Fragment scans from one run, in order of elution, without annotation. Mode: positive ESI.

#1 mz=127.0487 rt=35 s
81.0676 5
82.0126 4
84.9573 50
102.8844 6
102.9695 19
116.9727 5
117.0263 7
127.0479 100

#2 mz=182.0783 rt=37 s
91.0512 8
95.9698 4
97.9674 9
109.0564 5
113.9613 14
119.0473 9
120.0525 4
123.0407 11
136.0741 63
136.9515 7
137.0777 8
141.9560 37
147.0412 20
157.9773 7
159.9677 33
165.0530 100
166.0532 8
182.0784 72

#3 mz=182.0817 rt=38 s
91.0552 14
97.9695 22
105.0442 4
109.0617 4
113.9607 10
119.0488 7
123.0427 30
131.9588 4
133.9814 5
136.0740 88
137.0674 7
139.9774 4
141.9527 24
147.0407 11
158.9753 5
159.9669 15
162.9966 4
165.0528 100

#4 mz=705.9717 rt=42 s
221.0784 7
232.9094 8
248.9179 7
291.8660 9
299.9290 7
307.9005 7
432.7771 7
463.3504 5
555.9960 7
556.8898 6
589.0245 12
601.9900 6
603.0255 5
644.0131 100
645.0142 6
646.0186 6
669.6214 6
705.9778 18

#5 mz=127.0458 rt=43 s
84.9585 72
102.9707 6
109.0384 6
110.0229 11
120.9850 6
127.0481 100

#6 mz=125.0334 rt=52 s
83.0553 7
84.9583 100
100.0252 7
102.9678 10
106.9843 9

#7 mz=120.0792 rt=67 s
77.0344 5
78.9845 9
96.9910 5
103.0548 16
120.0775 100

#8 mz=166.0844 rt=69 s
84.9439 2
84.9572 3
102.1169 1
103.0511 2
107.0500 2
120.0791 100
121.0815 10
125.9845 3
128.9391 2
131.0455 5
149.0581 2
166.0844 41

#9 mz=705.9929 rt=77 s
212.9176 13
246.9202 8
248.2213 8
271.9217 6
290.0089 6
297.9505 7
341.3867 7
354.8570 10
421.7949 8
498.7809 6
543.0101 9
543.8259 6
566.8119 6
602.0187 20
642.2259 7
644.0101 100
645.0026 15
685.9606 7

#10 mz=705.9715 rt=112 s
84.9071 12
166.0104 7
295.9350 8
342.0959 11
354.9791 10
379.8212 11
393.9702 7
442.7680 7
481.8732 8
494.7699 9
554.3055 9
588.7958 8
602.0190 24
642.9492 13
644.0114 100
645.0250 17
650.8245 7
705.9785 60

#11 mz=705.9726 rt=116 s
80.9497 7
241.9451 9
255.9299 6
288.9221 5
329.0214 6
395.0689 8
455.9771 8
476.9797 7
493.9635 6
498.9847 7
531.9108 6
533.9706 7
597.3304 8
602.0447 10
644.0073 100
645.0106 23
676.0010 10
705.9825 58

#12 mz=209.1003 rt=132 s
103.0342 7
127.0049 6
128.9850 8
144.0441 11
145.0395 6
148.0362 6
149.0673 16
160.9729 6
161.0050 8
162.0544 100
163.0962 12
172.9128 5
176.0407 8
179.9434 5
184.9659 11
191.0865 8
202.9998 6
209.0966 5

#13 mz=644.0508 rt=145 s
224.0287 71
242.8846 60
291.0527 74
292.0158 77
312.9468 86
318.0593 63
347.0027 69
348.8067 69
426.0934 69
426.4148 83
470.0655 86
473.0008 69
495.1273 89
524.9221 57
536.9468 60
574.0790 63
602.0054 77
641.0073 100

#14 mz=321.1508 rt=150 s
159.0857 3
194.9798 3
199.1656 2
210.9510 2
211.0845 2
215.0553 3
248.1205 3
265.0338 2
277.0921 3
299.8873 3
303.0782 2
303.1395 45
304.1429 7
305.1472 2
317.0907 2
317.1089 2
319.1208 4
321.1489 100

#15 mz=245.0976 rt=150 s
110.9750 5
121.0971 4
124.0820 4
147.0182 3
154.0870 3
187.1084 3
188.2008 3
200.8554 3
201.1454 3
204.9227 5
226.0289 3
235.9647 7
243.1148 3
245.0990 100

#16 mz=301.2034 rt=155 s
89.0582 24
90.0622 2
91.0745 1
133.0835 24
134.0872 2
135.1029 1
177.1102 12
195.1217 3
221.1348 1
239.1492 1
283.1735 100
284.1779 18
285.1762 2

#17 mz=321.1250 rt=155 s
108.0463 2
168.9944 3
170.0020 2
175.1183 2
184.0599 2
214.0845 2
219.0206 2
222.0800 2
228.9740 2
234.0764 3
261.1276 8
261.1674 2
265.0995 2
275.1053 4
296.9836 2
303.1404 2
311.8985 3
319.1347 100

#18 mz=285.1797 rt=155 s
82.0711 4
87.0455 4
89.0583 100
90.0616 16
91.0601 7
133.0835 84
134.0898 19
135.0881 4
151.0892 7
159.0684 5
177.1102 26
178.1146 10
224.0942 4
235.0835 4
239.1476 4
240.1499 5
256.9976 4
283.1743 46

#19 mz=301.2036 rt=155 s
89.0582 24
90.0616 1
133.0843 19
177.1104 13
195.1221 2
221.1376 2
239.1508 2
283.1727 100
284.1765 12
285.1758 2

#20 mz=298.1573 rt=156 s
87.0435 2
88.0463 2
89.0580 33
103.0367 15
121.0839 3
131.0685 5
133.0835 21
147.0657 2
151.0912 2
163.0910 2
177.1100 17
178.1060 2
191.0927 3
195.1228 6
239.1484 2
251.1485 3
279.1438 2
283.1737 100

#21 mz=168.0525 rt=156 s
84.9573 21
85.0375 5
125.0558 7
125.9847 8
126.0419 10
126.8347 4
127.1214 5
127.1546 5
139.0502 38
142.0311 9
150.0650 5
151.0058 6
151.0951 7
154.0388 10
155.0467 18
168.0523 100

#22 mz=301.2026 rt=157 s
87.0403 2
89.0583 40
90.0624 2
133.0840 25
134.0860 4
161.0549 2
177.1126 19
178.1126 4
195.1186 7
221.1363 3
239.1423 4
257.1863 2
282.9900 3
283.1330 2
283.1724 100
284.1785 17
285.1822 3
299.1799 4

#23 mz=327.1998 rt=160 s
87.0445 2
89.0580 100
90.0609 4
96.0421 2
131.0744 2
133.0846 79
134.0874 5
177.1116 36
195.1198 2
207.0489 2
221.1348 7
229.0504 1
239.1480 5
256.0670 2
280.1689 2
283.1744 5
289.1377 1
327.1997 74

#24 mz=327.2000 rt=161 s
87.0428 1
89.0582 92
90.0618 6
131.0692 1
133.0837 100
134.0868 5
175.0932 1
177.1103 33
178.1137 3
195.1210 2
221.1367 6
239.1446 4
240.1536 1
265.1591 2
283.1730 7
284.1770 1
310.1964 1
327.2002 78

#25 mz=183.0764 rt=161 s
113.0300 2
113.9612 2
119.0839 1
126.0413 10
131.9758 1
137.0111 1
139.0492 7
141.9556 8
146.0208 2
148.0542 2
151.0540 1
159.9650 7
161.0632 21
162.0634 2
165.0341 2
179.0136 2
181.0333 2
183.0765 100

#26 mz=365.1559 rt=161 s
140.0617 1
160.9913 1
213.0716 2
305.1242 2
305.1585 8
306.1577 2
345.1583 1
363.0265 1
363.1622 100
365.1568 25

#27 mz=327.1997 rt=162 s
89.0584 94
90.0608 7
133.0624 3
133.0844 84
134.0855 7
151.0949 2
177.1105 34
178.1088 2
195.1211 2
199.0483 2
203.0883 2
221.1380 12
239.1467 8
265.1586 2
271.1173 2
283.1709 15
284.1670 2
327.2010 100

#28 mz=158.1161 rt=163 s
97.0607 9
106.9891 9
107.0226 7
111.0798 4
114.9716 8
117.9399 10
125.0270 9
128.9474 4
158.1157 100

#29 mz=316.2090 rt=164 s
84.0778 7
93.0718 7
102.0902 69
175.9862 9
187.9666 10
195.0851 15
199.1449 8
202.8952 10
213.0898 10
230.0134 7
251.0971 10
257.1094 9
272.0863 7
287.0752 6
293.0139 6
306.8996 10
316.2089 100

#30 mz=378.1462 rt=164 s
86.0977 17
143.0559 21
149.0126 17
163.9894 19
192.0929 18
195.1118 22
231.0555 19
232.9270 22
246.0497 21
275.0569 22
287.1532 19
319.1287 100
320.1407 29
338.3553 15
352.0219 16
355.2017 17
356.9985 15
375.1446 22

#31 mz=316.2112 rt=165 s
102.0898 52
107.0540 7
123.1159 19
159.1095 6
164.8930 7
192.1169 6
195.0838 6
208.9202 13
229.9989 6
233.0524 8
253.0605 9
268.0981 9
272.9500 9
293.0256 7
297.0628 6
304.9245 8
308.9563 7
316.2078 100

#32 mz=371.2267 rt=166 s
87.0428 5
89.0057 3
89.0198 4
89.0582 100
107.0648 4
133.0842 79
134.0871 13
151.1170 3
177.1096 33
221.1330 6
227.1877 4
239.1492 4
283.1727 11
301.2049 3
309.1884 4
327.2011 8
355.1900 4
371.2238 70

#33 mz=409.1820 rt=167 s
152.0847 2
244.1323 2
293.1430 3
295.1191 2
306.8380 2
321.1966 2
334.0320 2
349.1862 4
349.9329 2
350.1804 3
361.1494 2
379.9650 2
390.9616 2
392.7180 2
406.8257 3
407.1851 76
407.3640 2
409.1807 100

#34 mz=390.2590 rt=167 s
87.0424 2
89.0583 33
90.0610 1
133.0840 36
134.0872 2
177.1104 21
178.1138 1
221.1365 5
239.1453 1
265.1627 2
283.1712 3
327.1998 3
371.2268 100
372.2296 21
373.2305 5
388.2530 16

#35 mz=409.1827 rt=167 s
349.1799 10
350.1863 3
351.1937 1
407.1884 100
409.1833 17

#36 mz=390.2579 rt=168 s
89.0583 30
133.0838 36
134.0874 3
177.1102 17
178.1130 2
221.1377 4
222.1396 1
239.1470 2
265.1633 4
283.1724 2
327.1991 3
371.2264 100
372.2295 24
373.2313 5
388.2537 15

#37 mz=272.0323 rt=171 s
92.0315 3
92.0473 17
108.0421 9
147.0398 3
151.1077 3
155.0688 3
156.0080 100
157.0159 10
158.0072 5
187.0273 4
202.9622 4
206.1202 5
210.0826 5
247.0384 3
251.9535 3
253.1327 3
261.0683 3
272.0310 14

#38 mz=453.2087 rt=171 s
132.1004 3
137.0568 4
147.1186 3
154.8867 4
200.1678 4
227.9265 4
367.0797 5
373.2483 3
376.0612 3
377.0205 5
391.1495 4
419.2652 3
426.1120 4
430.9397 2
451.2175 70
453.2078 100

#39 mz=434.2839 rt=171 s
87.0421 3
89.0584 39
90.0619 1
131.0699 2
133.0845 35
134.0873 3
175.0957 1
177.1100 20
221.1366 7
265.1612 3
283.1753 1
309.1915 2
327.1987 1
371.2261 4
415.2524 100
416.2550 23
417.2594 5
432.2800 30

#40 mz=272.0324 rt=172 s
92.0479 14
93.0502 1
108.0425 17
109.0454 1
116.0265 5
156.0095 100
157.0125 7
158.0069 5
272.0329 6

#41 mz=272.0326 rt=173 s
92.0481 10
108.0427 14
116.0253 4
156.0094 100
157.0125 7
158.0056 5
272.0325 7

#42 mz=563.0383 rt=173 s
156.0113 7
224.0423 1
240.2642 1
271.0321 12
272.0011 1
272.0265 2
292.9698 3
293.0116 100
294.0130 13
295.0072 7
308.9701 1
311.0244 3
326.9907 3
344.9990 3
345.9990 1
363.0077 2
449.9537 1
472.0087 1

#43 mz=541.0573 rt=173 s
108.0433 6
116.0246 1
156.0095 43
157.0110 2
271.0303 100
272.0314 11
273.0256 9

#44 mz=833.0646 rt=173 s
271.0298 1
293.0126 100
294.0148 12
295.0089 7
311.0241 3
344.9947 1
563.0381 14
564.0351 4
565.0377 3
579.0086 1
597.0170 1

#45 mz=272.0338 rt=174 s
92.0480 11
108.0422 20
109.0462 2
116.0260 6
156.0097 100
157.0121 8
158.0050 5
177.9717 1
272.0329 7

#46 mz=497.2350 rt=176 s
146.0983 3
268.1075 2
269.0811 2
273.1110 2
283.0176 4
303.9586 3
320.9335 3
335.1676 2
336.9943 2
350.2277 3
364.9615 3
402.0143 3
407.1769 3
451.2186 5
494.0476 3
495.1501 3
495.2365 42
497.2343 100

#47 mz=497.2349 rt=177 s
110.0605 2
182.0827 2
252.1123 2
258.0837 2
261.1706 2
274.0844 2
279.1210 2
296.1519 2
420.4662 2
428.8133 2
437.2115 2
438.2437 2
449.9125 2
452.6578 2
494.2738 2
495.1791 4
495.2410 78
497.2362 100

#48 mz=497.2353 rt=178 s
437.2355 12
438.2374 3
495.2392 100
497.2365 20

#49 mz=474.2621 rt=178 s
87.0416 2
89.0585 40
103.0374 5
131.0676 2
133.0842 50
134.0883 2
147.0658 2
177.1093 19
221.1374 5
235.1188 2
239.1469 3
265.1605 3
283.1710 2
309.1879 3
371.2259 4
415.2512 5
459.2788 100
460.2827 16

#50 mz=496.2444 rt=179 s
381.0750 2
434.3980 2
437.1712 3
437.2346 32
438.2429 4
496.2435 100

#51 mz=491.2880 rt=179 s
87.0399 5
89.0580 36
103.0366 27
133.0826 14
147.0702 8
163.0917 8
175.0941 5
177.1086 9
221.1330 9
235.1145 12
299.0752 5
385.2121 5
427.2470 5
437.2382 27
473.2585 100
474.2573 22
475.2594 7
491.2866 30

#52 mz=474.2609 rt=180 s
87.0440 5
89.0572 38
103.0337 12
131.0671 8
133.0840 36
157.0472 7
177.1072 12
221.1446 12
235.1135 10
257.1345 5
265.1579 6
273.1160 6
279.1442 9
297.1491 8
311.0616 9
394.0270 5
459.2780 100
460.2842 18

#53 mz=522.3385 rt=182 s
87.0424 3
89.0582 40
90.0617 2
131.0688 2
133.0841 45
134.0880 2
177.1106 23
178.1145 2
221.1385 7
265.1626 4
309.1906 3
415.2537 2
459.2810 2
503.3057 100
504.3091 19
505.3138 5
520.3325 89
522.3367 5

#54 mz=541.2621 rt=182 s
192.8828 1
207.0370 2
229.0517 1
239.0044 1
257.9604 2
265.0479 1
267.2086 1
350.0779 2
407.1882 1
437.2350 2
441.8941 1
452.2661 1
476.8907 1
479.1008 1
494.9276 1
498.0016 1
539.2685 21
541.2634 100

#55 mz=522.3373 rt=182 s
87.0423 2
89.0584 31
133.0841 33
134.0884 3
175.0943 2
177.1103 19
178.1138 2
221.1375 6
265.1640 4
283.1725 2
309.1889 4
353.2172 2
459.2802 3
503.3058 100
504.3094 25
505.3127 6
520.3325 100
522.3369 6

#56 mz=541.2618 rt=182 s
81.0679 2
135.0792 2
155.1069 2
177.9413 2
180.0209 3
216.0772 2
227.9240 2
281.0621 3
323.2551 2
339.1826 3
383.0124 2
390.9592 3
419.0807 2
440.8474 2
497.5268 3
505.4124 2
539.2680 68
541.2613 100

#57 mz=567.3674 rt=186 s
89.0582 47
90.0610 4
131.0689 2
133.0838 51
134.0883 4
175.0937 2
177.1105 18
178.1134 4
221.1361 5
265.1624 5
353.2163 2
459.2787 2
503.3012 2
547.3326 74
548.3354 32
549.3389 6
564.3591 100
565.3621 51

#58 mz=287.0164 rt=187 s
89.0573 9
90.0624 4
92.0479 20
108.0431 6
127.0859 4
130.0148 7
144.0651 4
156.0089 100
157.0102 28
158.0028 11
167.9526 4
177.1071 7
185.1213 4
193.0680 4
231.0484 4
263.9724 5
285.0235 13
287.0139 16

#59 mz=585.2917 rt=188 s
89.0630 1
109.0649 1
136.0717 1
232.9313 1
233.0503 1
249.9846 1
329.6618 1
408.0345 1
414.0489 1
487.0087 1
525.2873 13
526.2837 3
542.6092 1
567.3133 1
583.2181 3
583.2933 100
585.2906 38

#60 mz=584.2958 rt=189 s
190.1186 2
351.4089 2
352.9377 2
423.2750 2
447.7077 2
471.9883 2
475.9937 2
481.2506 3
485.4524 2
495.2362 2
525.1782 2
525.2863 39
526.2913 9
527.2913 3
528.3054 2
531.4197 2
565.1551 2
584.2976 100

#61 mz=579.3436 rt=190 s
103.0370 40
133.0850 28
177.0898 12
221.1457 12
257.9977 10
283.1661 12
290.9153 10
291.9516 10
460.3574 12
487.5534 12
493.1539 11
503.2852 10
504.3125 12
525.2886 51
554.6612 14
561.3122 100
564.3433 14
579.3434 46

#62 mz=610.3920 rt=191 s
87.0425 3
89.0585 34
90.0624 1
133.0837 34
134.0858 2
175.0964 1
177.1083 10
221.1349 3
309.1857 1
353.2154 2
397.2382 2
591.3579 48
592.3627 13
593.3619 4
608.2786 1
608.3850 100
610.3907 8

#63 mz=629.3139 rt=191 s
128.0723 2
143.1197 4
285.1164 2
304.8730 2
315.1533 3
316.1604 3
345.3725 2
386.0276 2
417.2057 3
418.8732 3
508.9837 4
529.6137 2
535.7213 2
554.7695 2
623.1613 2
626.3143 2
627.3200 19
629.3157 100

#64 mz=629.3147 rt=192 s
315.3820 2
328.3292 2
339.8802 2
346.0566 2
393.2190 2
407.1676 2
421.9774 2
451.1418 3
539.1680 2
583.8768 2
585.2923 2
589.4927 3
609.9930 2
626.2543 2
626.3260 4
627.2054 3
627.3166 46
629.3170 100

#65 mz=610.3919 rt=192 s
87.0414 3
89.0580 25
117.0897 1
131.0661 2
133.0835 26
134.0869 2
175.0934 2
177.1109 8
221.1359 4
309.1952 2
353.2101 1
548.3350 1
591.3583 41
592.3610 8
593.3702 4
594.3737 2
608.3855 100
610.3898 5

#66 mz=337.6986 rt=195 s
89.0584 100
133.0846 95
144.0768 25
166.0865 64
173.0704 19
177.1099 42
188.0992 47
189.0427 21
218.0992 25
232.1310 28
233.0641 22
234.0700 18
249.1126 20
271.1284 18
277.0951 29
315.1584 23
321.1236 18
329.1835 45

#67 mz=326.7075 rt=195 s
80.0527 23
89.0572 82
107.0682 12
124.0772 23
126.0903 17
133.0847 69
136.0757 28
144.0776 27
155.1010 14
164.0683 82
165.0536 20
166.0898 35
177.1105 35
182.0799 100
188.1000 32
199.1248 15
203.0586 17
238.1223 13

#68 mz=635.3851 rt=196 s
87.0416 11
89.0586 55
133.0836 63
134.0878 5
177.1100 33
178.1126 4
219.1210 6
221.1370 16
239.1462 4
265.1612 6
309.1956 8
327.2031 5
353.2188 5
441.2689 9
547.3314 4
573.3469 4
591.3587 8
635.3886 100

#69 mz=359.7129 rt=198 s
89.0571 92
133.0849 50
144.0738 88
163.0282 18
166.0881 91
174.0717 16
177.1077 32
188.1006 100
210.1115 18
221.1359 19
254.1375 25
255.0751 12
271.1328 25
277.0963 13
315.2065 14
317.1629 14
351.1971 37
352.2055 13

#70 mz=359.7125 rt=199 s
87.0447 9
89.0578 100
133.0820 73
144.0754 86
151.1681 10
155.0969 16
166.0886 81
177.1063 23
188.1019 94
210.1142 50
221.1374 16
232.1264 33
254.1410 17
303.1049 8
337.1633 20
348.1625 10
351.2002 82
351.7031 19

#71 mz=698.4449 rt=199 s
87.0417 7
89.0582 30
90.0612 2
117.0933 1
131.0680 2
133.0845 27
134.0974 1
175.0957 2
177.1113 11
178.1134 1
353.2105 2
384.2341 1
679.4109 27
680.4139 8
681.4111 3
696.3428 3
696.4375 100
698.4453 12

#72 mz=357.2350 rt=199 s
89.0582 100
122.0650 16
133.0841 86
144.0740 25
166.0894 36
177.1126 43
188.1004 20
199.1331 16
210.1176 29
221.1391 37
232.1293 31
251.0688 19
254.1428 32
277.0897 24
337.1692 23
340.2078 32
351.1910 18
351.6979 17

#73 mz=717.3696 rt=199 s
185.8752 5
299.0512 5
332.9227 6
352.0545 6
403.0026 6
407.0194 6
421.1104 6
421.5109 8
470.9070 6
503.0366 6
606.0302 7
623.5978 9
635.1743 7
660.8859 6
661.1967 6
671.3445 7
715.3785 68
717.3661 100

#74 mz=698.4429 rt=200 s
87.0426 10
89.0582 24
90.0638 5
131.0693 7
133.0843 29
134.0856 4
177.1108 13
178.1101 3
219.1252 3
221.1347 4
353.2199 3
479.9651 3
485.3070 4
679.4103 20
680.4101 10
681.4138 4
696.4392 100
698.4473 10

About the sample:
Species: Homo sapiens
MS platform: maXis impact HD
Study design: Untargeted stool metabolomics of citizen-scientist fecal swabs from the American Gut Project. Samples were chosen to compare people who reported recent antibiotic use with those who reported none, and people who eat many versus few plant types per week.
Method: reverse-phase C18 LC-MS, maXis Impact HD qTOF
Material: stool (fecal swab)
Extract: 90% ethanol-water
Project: American Gut Phase 1 - Metabolomics
Tags: human, stool, fecal, metabolome
